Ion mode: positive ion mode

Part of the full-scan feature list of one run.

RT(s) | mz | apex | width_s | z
235 | 385.130 | 1.8e1 | 4 | -
236 | 668.075 | 2.2e1 | 4 | -
236 | 130.969 | 3.8e1 | 12 | -
236 | 169.979 | 9.1e0 | 3 | -
237 | 696.082 | 1.0e1 | 3 | -
237 | 112.965 | 7.7e0 | 5 | -
237 | 355.049 | 5.9e0 | 3 | -
238 | 102.096 | 2.5e1 | 14 | -
238 | 727.191 | 1.9e1 | 4 | -
239 | 155.002 | 3.9e1 | 6 | -
239 | 112.020 | 1.4e1 | 5 | -
240 | 185.989 | 2.2e1 | 9 | -
240 | 432.007 | 9.1e0 | 6 | -
241 | 355.065 | 1.3e1 | 4 | -
241 | 142.970 | 1.3e1 | 5 | -
241 | 139.967 | 1.1e1 | 3 | -
241 | 158.001 | 9.1e0 | 4 | -
241 | 171.999 | 8.1e0 | 4 | -
242 | 442.133 | 2.7e1 | 3 | -
242 | 111.988 | 1.8e1 | 5 | -
243 | 653.318 | 3.7e1 | 2 | -
243 | 201.013 | 2.7e1 | 21 | -
243 | 110.021 | 1.4e1 | 19 | -
244 | 595.168 | 3.6e1 | 4 | -
244 | 433.117 | 2.4e1 | 4 | -
244 | 139.985 | 8.1e0 | 7 | -
244 | 137.970 | 6.1e0 | 4 | -
245 | 787.249 | 3.9e1 | 4 | -
245 | 728.209 | 3.2e1 | 4 | -
245 | 613.166 | 9.1e0 | 4 | -
245 | 732.069 | 4.5e1 | 3 | -
245 | 293.069 | 3.5e1 | 4 | -
245 | 788.267 | 2.1e1 | 3 | -
245 | 431.268 | 8.5e0 | 3 | -
245 | 143.964 | 7.7e0 | 7 | -
246 | 112.963 | 1.1e1 | 3 | -
246 | 612.164 | 3.0e1 | 3 | -
246 | 149.956 | 5.6e0 | 7 | -
247 | 431.107 | 3.8e1 | 4 | -
247 | 151.042 | 2.8e1 | 2 | -
248 | 115.970 | 1.1e1 | 4 | -
248 | 186.959 | 2.4e1 | 3 | -
249 | 169.049 | 6.1e0 | 4 | -
249 | 140.961 | 5.5e0 | 3 | -
249 | 636.070 | 5.1e0 | 4 | -
250 | 330.554 | 3.7e1 | 3 | -
250 | 331.558 | 2.0e1 | 5 | -
250 | 618.569 | 1.8e1 | 3 | -
250 | 591.629 | 2.5e1 | 3 | -
250 | 310.041 | 2.4e1 | 4 | -
250 | 564.162 | 8.1e0 | 7 | -
251 | 201.011 | 2.3e1 | 5 | -
251 | 182.985 | 2.2e1 | 5 | -
251 | 112.019 | 1.7e1 | 10 | -
252 | 111.986 | 1.5e1 | 8 | -
252 | 169.984 | 1.4e1 | 5 | -
253 | 128.955 | 4.3e1 | 20 | -
253 | 757.231 | 2.7e1 | 6 | -
253 | 177.059 | 1.0e1 | 4 | -
253 | 184.988 | 8.2e0 | 4 | -
253 | 373.264 | 7.5e0 | 3 | -
255 | 155.006 | 3.6e1 | 13 | -
255 | 115.970 | 1.0e1 | 3 | -
256 | 156.004 | 6.1e0 | 3 | -
256 | 530.041 | 1.2e1 | 4 | -
257 | 1837.399 | 4.4e1 | 2 | 1
257 | 1245.246 | 4.3e1 | 3 | -
257 | 1211.295 | 2.5e1 | 3 | -
257 | 633.119 | 2.3e1 | 4 | -
257 | 738.082 | 2.0e1 | 4 | -
257 | 528.039 | 1.5e1 | 4 | -
258 | 648.583 | 3.2e1 | 3 | -
260 | 345.559 | 8.1e0 | 4 | -
260 | 128.957 | 4.6e1 | 8 | -
260 | 155.005 | 3.6e1 | 5 | -
261 | 111.982 | 1.4e1 | 4 | -
261 | 171.996 | 9.1e0 | 7 | -
261 | 741.211 | 2.5e1 | 4 | -
261 | 149.951 | 6.1e0 | 4 | -
262 | 100.511 | 1.3e1 | 3 | -
263 | 811.113 | 4.2e1 | 3 | -
263 | 566.154 | 4.4e1 | 4 | -
263 | 664.078 | 3.4e1 | 4 | -
263 | 755.211 | 1.8e1 | 4 | -
263 | 202.096 | 1.7e1 | 3 | -
263 | 518.233 | 6.1e0 | 6 | -
264 | 771.215 | 2.7e1 | 4 | -
264 | 665.092 | 2.0e1 | 4 | -
264 | 177.056 | 1.4e1 | 3 | -
264 | 744.640 | 7.1e0 | 4 | -
265 | 791.250 | 3.0e1 | 5 | -
265 | 677.100 | 1.9e1 | 3 | -
265 | 1434.315 | 1.7e1 | 3 | -
265 | 320.083 | 8.1e0 | 3 | -
265 | 117.937 | 6.1e0 | 4 | -
265 | 840.143 | 4.5e1 | 3 | -
265 | 340.059 | 3.2e1 | 4 | -
265 | 559.056 | 3.0e1 | 4 | -
265 | 801.187 | 2.7e1 | 3 | -
265 | 768.098 | 1.4e1 | 3 | -
266 | 789.557 | 1.6e1 | 4 | -
266 | 102.019 | 8.1e0 | 5 | -
267 | 115.973 | 1.4e1 | 4 | -
267 | 158.010 | 1.1e1 | 3 | -
267 | 184.990 | 9.1e0 | 3 | -
268 | 110.023 | 1.4e1 | 9 | -
269 | 303.058 | 1.3e1 | 2 | -
269 | 112.020 | 1.7e1 | 6 | -
269 | 100.509 | 1.4e1 | 9 | -
270 | 611.154 | 3.8e1 | 5 | -
270 | 201.010 | 2.6e1 | 3 | -
270 | 772.196 | 1.1e1 | 3 | -
270 | 156.002 | 8.1e0 | 3 | -
270 | 737.416 | 1.2e1 | 4 | -
271 | 579.173 | 2.6e1 | 4 | -
271 | 597.190 | 1.6e1 | 4 | -
271 | 112.963 | 1.0e1 | 4 | -
272 | 111.980 | 1.4e1 | 4 | -
273 | 611.166 | 2.1e1 | 3 | -
273 | 241.890 | 9.1e0 | 5 | -
274 | 102.017 | 6.1e0 | 4 | -
275 | 182.991 | 2.6e1 | 5 | -
275 | 788.209 | 2.5e1 | 4 | -
275 | 112.019 | 1.9e1 | 6 | -
275 | 111.984 | 1.5e1 | 7 | -
275 | 111.522 | 9.1e0 | 6 | -
277 | 112.960 | 9.1e0 | 5 | -
278 | 186.961 | 2.9e1 | 3 | -
278 | 163.141 | 1.2e1 | 4 | -
278 | 114.969 | 1.0e1 | 4 | -
278 | 340.089 | 3.9e1 | 4 | -
278 | 233.083 | 1.8e1 | 3 | -
279 | 143.115 | 6.4e0 | 3 | -
279 | 137.066 | 3.2e1 | 3 | -
279 | 543.196 | 2.7e1 | 4 | -
279 | 539.231 | 2.6e1 | 3 | -
279 | 342.151 | 2.4e1 | 4 | -
279 | 545.122 | 9.1e0 | 3 | -
280 | 201.013 | 2.5e1 | 5 | -
280 | 138.975 | 5.1e0 | 3 | -
281 | 148.052 | 2.3e1 | 4 | -
281 | 182.994 | 2.1e1 | 4 | -
281 | 169.982 | 1.6e1 | 6 | -
282 | 185.990 | 2.1e1 | 3 | -
283 | 595.181 | 4.3e1 | 4 | 1
283 | 171.993 | 1.4e1 | 3 | -
283 | 112.022 | 2.1e1 | 4 | -
283 | 533.216 | 1.0e1 | 3 | -
283 | 149.953 | 5.1e0 | 4 | -
284 | 950.120 | 2.4e1 | 3 | -
284 | 159.974 | 1.2e1 | 7 | -
284 | 897.207 | 2.6e1 | 3 | -
284 | 139.963 | 1.2e1 | 5 | -
284 | 316.048 | 9.1e0 | 7 | -
284 | 948.125 | 6.1e0 | 4 | -
285 | 577.160 | 3.3e1 | 14 | -
285 | 185.985 | 1.5e1 | 4 | -
286 | 110.022 | 1.6e1 | 14 | -
286 | 143.961 | 8.6e0 | 7 | -
286 | 595.174 | 4.5e1 | 8 | -
286 | 128.958 | 4.3e1 | 6 | -
286 | 100.511 | 1.3e1 | 10 | -
287 | 182.985 | 3.3e1 | 6 | -
287 | 169.982 | 1.5e1 | 3 | -
287 | 156.967 | 7.1e0 | 6 | -
288 | 155.003 | 4.3e1 | 10 | -
288 | 111.987 | 2.3e1 | 5 | -
288 | 145.956 | 7.8e0 | 8 | -
288 | 577.172 | 3.4e1 | 6 | -
289 | 207.068 | 3.0e1 | 3 | -
290 | 1655.363 | 1.3e1 | 2 | -
291 | 678.094 | 3.3e1 | 4 | -
291 | 334.983 | 9.1e0 | 3 | -
291 | 812.678 | 2.6e1 | 4 | -
291 | 624.302 | 1.3e1 | 4 | -
292 | 763.194 | 2.1e1 | 4 | -
292 | 1625.360 | 2.0e1 | 3 | 1
292 | 827.139 | 4.3e1 | 2 | -
292 | 1594.347 | 4.1e1 | 5 | 1
292 | 648.083 | 3.3e1 | 5 | -
292 | 770.219 | 3.3e1 | 5 | -
292 | 774.760 | 3.0e1 | 4 | -
292 | 783.170 | 2.6e1 | 3 | -
292 | 800.212 | 2.5e1 | 3 | -
292 | 785.194 | 2.1e1 | 4 | -
292 | 182.991 | 2.0e1 | 2 | -
293 | 649.084 | 4.3e1 | 4 | -
293 | 771.508 | 1.1e1 | 4 | -
293 | 788.232 | 7.1e0 | 4 | -
293 | 413.074 | 4.2e1 | 5 | -
293 | 405.076 | 8.1e0 | 6 | -
294 | 946.310 | 1.1e1 | 3 | -
294 | 112.017 | 2.1e1 | 2 | -
295 | 347.081 | 4.3e1 | 4 | -
295 | 186.970 | 2.9e1 | 5 | -
295 | 111.985 | 2.0e1 | 4 | -
295 | 169.984 | 1.9e1 | 5 | -
295 | 140.998 | 6.7e0 | 5 | -
296 | 155.007 | 4.1e1 | 4 | -
296 | 114.970 | 9.1e0 | 9 | -
